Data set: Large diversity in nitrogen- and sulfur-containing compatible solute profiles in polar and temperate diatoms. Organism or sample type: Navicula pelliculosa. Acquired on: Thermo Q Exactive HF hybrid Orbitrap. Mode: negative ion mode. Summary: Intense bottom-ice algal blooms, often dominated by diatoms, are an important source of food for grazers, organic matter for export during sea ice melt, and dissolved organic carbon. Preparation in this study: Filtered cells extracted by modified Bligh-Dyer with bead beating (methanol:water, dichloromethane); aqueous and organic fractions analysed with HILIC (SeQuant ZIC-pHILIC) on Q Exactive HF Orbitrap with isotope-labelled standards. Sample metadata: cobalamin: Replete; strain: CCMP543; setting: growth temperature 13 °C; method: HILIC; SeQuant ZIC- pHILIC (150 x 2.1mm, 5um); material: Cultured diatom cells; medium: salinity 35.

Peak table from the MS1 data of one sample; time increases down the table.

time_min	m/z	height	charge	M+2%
9.45	208.845	1.1e5	-	-
9.45	115.052	7.1e4	-	-
9.45	130.995	6.5e4	-	-
9.45	231.088	6.2e4	-	-
9.45	237.089	5.2e4	-	-
9.45	229.084	5.1e4	-	-
9.45	297.153	5.0e4	-	-
9.45	320.743	4.4e4	-	-
9.45	247.061	3.8e4	-	-
9.45	223.029	3.8e4	-	-
9.45	300.856	3.8e4	-	-
9.45	322.740	3.5e4	-	-
9.47	150.886	2.1e5	-	-
9.47	270.798	1.6e5	-	-
9.47	196.065	1.4e5	-	-
9.47	108.901	1.1e5	-	-
9.47	349.995	1.0e5	-	-
9.47	341.871	9.5e4	-	-
9.47	212.839	8.0e4	-	-
9.47	328.169	6.3e4	-	-
9.47	331.984	6.0e4	-	-
9.47	60.973	4.3e4	-	-
9.47	217.072	3.5e4	-	-
9.48	184.007	3.0e5	-	-
9.48	152.883	2.7e5	-	-
9.48	133.040	1.0e5	-	-
9.48	80.024	7.1e4	-	-
9.48	88.039	6.9e4	-	-
9.48	272.795	6.6e4	-	-
9.48	184.937	6.5e4	-	-
9.48	137.986	5.6e4	-	-
9.48	225.026	4.8e4	-	-
9.48	173.828	4.7e4	-	-
9.48	306.013	4.6e4	-	-
9.48	241.084	4.2e4	-	-
9.48	113.023	4.1e4	-	-
9.48	224.069	3.7e4	-	-
9.48	100.039	3.4e4	-	-
9.50	135.944	5.4e5	-	-
9.50	225.953	3.1e5	-	-
9.50	268.801	2.7e5	-	-
9.50	114.935	2.4e5	-	-
9.50	112.985	2.2e5	-	-
9.50	61.001	2.1e5	-	-
9.50	60.869	1.8e5	-	-
9.50	266.804	1.5e5	-	-
9.50	283.912	1.3e5	-	-
9.50	207.978	1.3e5	-	-
9.50	281.915	1.2e5	-	-
9.50	262.784	1.1e5	-	-
9.50	209.976	1.0e5	-	-
9.50	204.825	9.0e4	-	-
9.50	273.102	8.3e4	-	-
9.50	128.998	8.2e4	-	-
9.50	135.044	7.7e4	-	-
9.50	399.830	7.5e4	-	-
9.50	228.010	5.9e4	-	-
9.50	284.775	5.4e4	-	-
9.50	351.992	4.5e4	-	-
9.50	397.832	4.5e4	-	-
9.50	100.970	3.8e4	-	-
9.50	150.859	3.6e4	-	-
9.50	457.789	3.1e4	-	-
9.51	179.034	1.4e5	-	-
9.51	154.880	1.0e5	-	-
9.51	260.787	8.2e4	-	-
9.51	110.898	7.8e4	-	-
9.51	206.822	3.5e4	-	-
9.51	176.046	3.3e4	-	-
9.51	247.119	2.8e4	-	-
9.53	175.072	1.8e5	-	-
9.53	367.125	4.2e4	-	-
9.53	226.039	4.0e4	-	-
9.53	114.901	3.6e4	-	-
9.53	211.074	3.4e4	-	-
9.54	327.894	8.7e4	-	-
9.54	132.029	6.2e4	-	-
9.54	133.013	5.4e4	-	-
9.54	61.017	4.8e4	-	-
9.54	266.778	3.4e4	-	-
9.54	180.855	3.4e4	-	-
9.56	216.099	2.0e5	-	-
9.56	269.935	1.9e5	-	-
9.56	271.933	1.3e5	-	-
9.56	329.891	1.1e5	-	-
9.56	97.040	4.8e4	-	-
9.56	389.847	3.5e4	-	-
9.56	247.040	3.4e4	-	-
9.56	229.072	3.0e4	-	-
9.57	187.097	6.2e5	1	-
9.57	103.998	1.1e5	-	-
9.57	321.877	6.3e4	-	-
9.57	381.833	5.4e4	-	-
9.57	387.850	5.0e4	-	-
9.57	162.838	4.1e4	-	-
9.57	209.060	3.7e4	-	-
9.59	79.956	2.7e5	-	-
9.59	74.939	2.6e5	-	-
9.59	142.972	1.5e5	-	-
9.59	223.074	5.1e4	-	-
9.59	141.055	4.2e4	-	-
9.60	155.017	3.1e5	-	-
9.60	150.032	2.2e5	-	-
9.60	140.975	1.3e5	-	-
9.60	157.036	1.2e5	-	-
9.60	87.971	1.2e5	-	-
9.60	195.976	1.2e5	-	-
9.60	89.969	9.2e4	-	-
9.60	144.969	5.2e4	-	-
9.60	99.925	5.1e4	-	-
9.60	184.858	3.2e4	-	-
9.62	152.029	1.0e5	-	-
9.62	193.979	8.1e4	-	-
9.62	231.124	6.8e4	-	-
9.62	236.114	5.7e4	-	-
9.62	197.973	4.6e4	-	-
9.63	60.869	1.5e5	-	-
9.63	186.009	3.8e4	-	-
9.65	381.141	1.1e5	-	-
9.65	199.170	4.6e4	-	-
9.65	215.056	4.4e4	-	-
9.66	163.024	2.9e5	-	-
9.66	154.052	6.3e4	-	-
9.68	155.017	4.5e5	-	-
9.69	189.994	1.7e5	-	-
9.69	180.066	1.0e5	-	-
9.71	79.956	4.8e5	-	-
9.71	65.013	4.7e5	-	-
9.71	60.983	3.8e5	-	-
9.71	65.997	2.8e5	-	-
9.71	171.077	1.5e5	-	-
9.71	258.921	1.1e5	-	-
9.71	377.086	1.1e5	-	-
9.71	164.046	1.0e5	-	-
9.71	152.871	9.3e4	-	-
9.71	172.028	9.1e4	-	-
9.72	263.918	1.5e5	-	-
9.72	243.028	1.2e5	-	-
9.72	155.014	1.1e5	-	-
9.72	332.916	9.5e4	-	-
9.72	268.902	7.5e4	-	-
9.72	242.078	7.3e4	-	-
9.72	133.013	6.8e4	-	-
9.74	144.029	4.7e5	-	-
9.74	209.934	3.6e5	-	-
9.74	60.869	3.4e5	-	-
9.74	312.909	1.9e5	-	-
9.74	251.071	1.2e5	-	-
9.74	108.936	9.5e4	-	-
9.74	443.822	8.4e4	-	-
9.74	336.899	5.8e4	-	-
9.74	347.000	5.2e4	-	-
9.75	286.912	5.3e5	-	-
9.75	232.925	3.8e5	-	-
9.75	242.115	3.2e5	-	-
9.75	330.919	2.6e5	-	-
9.75	288.909	2.3e5	-	-
9.75	225.017	1.6e5	-	-
9.75	486.051	1.2e5	-	-
9.75	201.088	1.2e5	-	-
9.75	314.906	1.2e5	-	-
9.75	382.967	1.2e5	-	-
9.75	103.003	1.1e5	-	-
9.75	164.839	1.1e5	-	-
9.75	329.923	9.5e4	-	-
9.77	213.973	4.3e5	-	-
9.77	85.028	3.4e5	-	-
9.77	130.956	1.9e5	-	-
9.77	508.032	1.7e5	-	-
9.77	147.029	1.5e5	-	-
9.77	99.008	1.5e5	-	-
9.77	215.033	1.2e5	-	-
9.77	242.104	1.2e5	-	-
9.77	446.943	8.6e4	-	-
9.77	116.982	8.1e4	-	-
9.77	206.103	7.1e4	-	-
9.77	663.060	6.7e4	-	-
9.79	165.040	5.3e5	-	-
9.79	61.016	1.4e5	-	-
9.79	215.092	1.3e5	-	-
9.79	164.035	1.2e5	-	-
9.79	265.916	1.1e5	-	-
9.79	132.953	9.8e4	-	-
9.79	321.877	8.6e4	-	-
9.79	256.236	7.6e4	-	-
9.79	191.991	7.0e4	-	-
9.80	269.936	1.9e5	-	-
9.80	271.933	1.2e5	-	-
9.80	191.056	1.0e5	-	-
9.80	149.008	9.1e4	-	-
9.82	169.833	6.3e5	-	-
9.82	60.869	4.7e5	-	-
9.82	75.008	4.7e5	-	-
9.82	167.836	4.4e5	-	-
9.82	170.833	4.3e5	-	-
9.82	171.831	3.1e5	-	-
9.82	388.984	1.8e5	-	-
9.82	117.018	1.7e5	-	-
9.83	120.056	7.3e5	-	-
9.83	148.051	7.3e5	-	-
9.83	131.035	7.0e5	-	-
9.83	121.051	7.0e5	-	-
9.83	82.040	6.3e5	-	-
9.83	68.013	6.2e5	-	-
9.83	82.029	6.0e5	-	-
9.83	105.045	6.0e5	-	-
9.83	130.040	5.9e5	-	-
9.83	110.035	5.8e5	-	-
9.83	159.067	5.7e5	-	-
9.83	122.035	5.6e5	-	-
9.83	133.051	5.5e5	-	-
9.83	81.045	5.5e5	-	-
9.83	157.051	5.3e5	-	-
9.83	150.066	5.1e5	-	-
9.83	98.024	4.6e5	-	-
9.83	124.051	4.5e5	-	-
9.83	186.078	4.3e5	-	-
9.83	107.024	3.7e5	-	-
9.83	162.067	3.7e5	-	-
9.83	149.046	3.5e5	-	-
9.83	95.024	3.3e5	-	-
9.83	111.055	3.2e5	-	-
9.83	125.035	2.8e5	-	-
9.83	189.078	2.6e5	-	-
9.83	190.073	2.6e5	-	-
9.83	90.009	2.5e5	-	-
9.83	144.056	2.5e5	-	-
9.83	168.836	2.3e5	-	-
9.83	172.830	2.1e5	-	-
9.83	97.040	2.0e5	-	-
9.83	93.008	2.0e5	-	-
9.83	146.072	2.0e5	-	-
9.83	161.045	1.9e5	-	-
9.83	203.093	1.8e5	-	-
9.83	96.056	1.8e5	-	-
9.83	184.062	1.6e5	-	-
9.83	111.019	1.6e5	-	-
9.83	112.039	1.3e5	-	-
9.83	312.038	1.1e5	-	-
9.83	148.952	1.1e5	-	-
9.85	157.123	2.5e5	-	-
9.86	175.999	1.6e5	-	-
9.86	346.872	1.6e5	-	-
9.86	348.870	1.3e5	-	-
9.88	115.075	2.2e5	-	-
9.88	284.268	1.4e5	-	-
9.88	87.019	1.1e5	-	-
9.88	206.163	8.5e4	-	-
9.89	60.967	2.0e5	-	-
9.89	60.978	1.9e5	-	-
9.91	61.115	5.7e5	-	-
9.91	60.869	5.5e5	-	-
9.91	87.044	1.9e5	-	-
9.91	188.939	1.7e5	-	-
9.91	308.996	1.6e5	-	-
9.91	80.011	1.6e5	-	-
9.91	195.906	9.8e4	-	-
9.93	339.905	1.1e5	-	-
9.94	61.002	5.1e5	-	-
9.94	123.901	3.2e5	-	-
9.94	173.957	2.2e5	-	-
9.94	228.932	1.5e5	-	-
9.94	122.967	1.3e5	-	-
9.96	194.905	5.0e5	-	-
9.96	114.935	2.7e5	-	-
9.96	156.942	2.6e5	-	-
9.96	112.998	1.9e5	-	-
9.96	194.940	1.7e5	-	-
9.97	125.899	1.4e5	-	-
9.99	95.975	1.8e5	-	-
9.99	162.959	1.5e5	-	-
9.99	78.918	1.4e5	-	-
9.99	242.104	1.2e5	-	-
10.01	222.915	2.1e5	-	-
10.01	88.003	1.3e5	-	-
10.01	164.038	1.2e5	-	-
10.01	256.236	1.0e5	-	-
10.02	123.055	4.5e5	-	-
10.02	60.978	2.1e5	-	-
10.02	99.019	2.0e5	-	-
10.02	198.078	1.9e5	-	-
10.02	125.035	1.7e5	-	-
10.02	138.019	1.0e5	-	-
10.02	77.968	9.5e4	-	-
10.04	60.869	6.6e5	-	-
10.04	154.947	5.9e5	-	-
10.04	61.010	1.8e5	-	-
10.04	101.060	1.6e5	-	-
10.04	172.062	1.2e5	-	-
10.04	121.040	1.2e5	-	-
10.05	167.057	2.0e5	-	-
10.05	60.974	1.7e5	-	-
10.05	129.091	8.3e4	-	-
10.07	143.107	1.7e5	-	-
10.08	68.013	4.2e5	-	-
10.08	61.027	2.9e5	-	-
10.08	65.997	2.3e5	-	-
10.08	177.078	2.0e5	-	-
10.10	345.104	4.2e5	-	-
10.10	141.001	1.6e5	-	-
10.12	227.510	2.3e5	-	-
10.12	214.080	1.8e5	-	-
10.13	122.035	3.2e5	-	-
10.13	111.055	2.7e5	-	-
10.13	74.024	1.8e5	-	-
10.15	61.001	7.4e5	-	-
10.15	255.233	5.0e5	-	-
10.15	72.008	1.5e5	-	-
10.18	214.080	2.2e5	-	-
10.18	210.059	1.5e5	-	-
10.18	100.039	1.2e5	-	-
10.18	88.003	1.0e5	-	-
10.18	289.008	8.9e4	-	-
10.20	173.082	2.3e5	-	-
10.21	61.036	3.2e5	-	-
10.21	491.094	2.4e5	-	-
10.23	179.056	2.2e5	-	-
10.23	96.984	1.3e5	-	-
10.24	130.040	5.3e5	-	-
10.24	118.040	5.1e5	-	-
10.24	171.067	4.6e5	-	-
10.24	131.036	4.4e5	-	-
10.24	157.051	4.3e5	-	-
10.24	477.100	3.3e5	-	-
10.24	147.067	3.1e5	-	-
10.24	513.076	2.8e5	-	-
10.24	114.935	2.8e5	-	-
10.24	152.995	2.3e5	-	-
10.24	162.067	2.1e5	-	-
10.24	146.071	1.9e5	-	-
10.24	72.992	1.5e5	-	-
10.24	282.991	1.2e5	-	-
10.26	267.026	4.0e5	-	-
10.26	427.127	3.6e5	-	-
10.26	80.916	1.4e5	-	-
10.26	78.958	1.3e5	-	-
10.27	61.027	3.1e5	-	-
10.27	87.008	2.2e5	-	-
10.27	173.046	1.9e5	-	-
10.27	420.145	1.6e5	-	-
10.27	256.236	8.9e4	-	-
10.30	191.056	6.9e5	-	-
10.30	113.023	4.0e5	-	-
10.30	149.045	3.0e5	-	-
10.32	61.017	2.7e5	-	-
10.32	73.028	2.1e5	-	-
10.32	346.872	1.1e5	-	-
10.33	65.013	6.3e5	-	-
10.33	82.040	4.0e5	-	-
10.33	110.035	3.8e5	-	-
10.33	107.024	2.5e5	-	-
10.33	138.066	1.5e5	-	-
10.33	102.055	1.3e5	-	-
10.33	290.991	1.2e5	-	-
10.33	161.083	1.1e5	-	-
10.35	213.074	2.0e5	-	-
10.35	61.010	1.5e5	-	-
10.37	114.935	2.7e5	-	-
10.37	91.021	2.2e5	-	-
10.37	120.037	2.0e5	-	-
10.37	115.039	1.9e5	-	-
10.38	143.034	2.2e5	-	-
10.40	153.016	4.1e5	-	-
10.40	60.979	2.5e5	-	-
10.40	83.013	1.8e5	-	-
10.40	84.008	1.8e5	-	-
10.41	60.869	5.4e5	-	-
10.41	441.123	3.2e5	-	-
10.41	61.006	2.4e5	-	-
10.44	138.066	2.1e5	-	-
10.44	99.019	1.3e5	-	-
10.44	108.056	1.2e5	-	-
10.44	148.952	1.1e5	-	-
10.46	122.035	3.2e5	-	-
10.46	144.056	2.3e5	-	-
10.46	275.075	2.0e5	-	-
10.46	177.078	1.5e5	-	-
10.46	201.077	1.2e5	-	-
10.46	129.091	9.1e4	-	-
10.47	289.070	2.0e5	-	-
10.47	64.000	1.9e5	-	-
10.49	195.051	1.9e5	-	-
10.49	338.107	1.6e5	-	-
10.49	166.022	1.3e5	-	-
10.49	103.998	1.1e5	-	-
10.50	118.980	2.8e5	-	-
10.50	61.010	1.5e5	-	-
10.50	72.008	1.3e5	-	-
10.50	273.066	1.1e5	-	-
10.53	165.040	4.9e5	-	-
10.55	128.031	6.7e5	-	-
10.55	328.125	2.0e5	-	-
10.55	295.103	1.3e5	-	-
10.56	65.013	4.6e5	-	-
10.56	60.979	2.7e5	-	-
10.56	143.107	1.7e5	-	-
10.56	65.997	1.4e5	-	-
10.58	164.035	1.4e5	-	-
10.58	78.918	1.2e5	-	-
10.58	138.019	1.1e5	-	-
